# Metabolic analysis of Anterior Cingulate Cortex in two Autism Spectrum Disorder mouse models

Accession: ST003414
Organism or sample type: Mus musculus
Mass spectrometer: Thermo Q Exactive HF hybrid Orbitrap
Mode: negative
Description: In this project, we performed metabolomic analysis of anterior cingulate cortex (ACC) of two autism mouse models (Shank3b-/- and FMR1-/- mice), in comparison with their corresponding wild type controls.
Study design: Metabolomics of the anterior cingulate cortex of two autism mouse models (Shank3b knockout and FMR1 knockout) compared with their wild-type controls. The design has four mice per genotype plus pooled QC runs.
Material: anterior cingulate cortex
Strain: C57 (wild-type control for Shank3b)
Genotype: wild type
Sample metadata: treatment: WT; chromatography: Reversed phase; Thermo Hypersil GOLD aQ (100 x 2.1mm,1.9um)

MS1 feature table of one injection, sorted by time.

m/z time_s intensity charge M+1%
402.3090 920 2.5e5 - -
684.4779 920 2.3e5 - -
909.7287 920 2.2e5 - -
685.4760 920 1.8e5 - -
105.0176 920 1.7e5 - -
392.2355 920 1.4e5 - -
229.0262 920 1.1e5 - -
132.9430 920 9.4e4 - -
302.2935 921 4.7e5 - -
766.5409 921 4.2e5 1 54
854.5216 921 3.9e5 - -
530.3265 921 3.3e5 1 47
745.3713 921 3.3e5 - -
417.2815 921 3.0e5 - -
381.2627 921 2.9e5 - -
253.2180 921 2.8e5 - -
812.5095 921 2.8e5 - -
759.3355 921 2.6e5 - -
683.4774 921 2.6e5 - -
852.5045 921 2.4e5 - -
1096.7924 921 2.2e5 - -
697.4227 921 2.0e5 - -
197.6358 921 1.8e5 - -
394.2344 922 3.0e5 - -
115.9443 922 2.9e5 - -
604.3634 922 2.4e5 - -
848.8080 922 2.4e5 - -
220.1793 922 1.3e5 - -
891.4699 922 2.9e5 - -
714.4016 922 2.7e5 - -
179.1083 922 2.6e5 - -
576.3682 922 2.1e5 - -
115.9160 922 1.8e5 - -
902.5413 922 1.4e5 - -
185.1552 922 1.2e5 - -
257.1763 922 1.2e5 - -
399.3123 923 9.3e5 1 22
265.2541 923 7.6e5 - -
282.2808 923 6.4e5 - -
644.3949 923 2.2e5 1 41
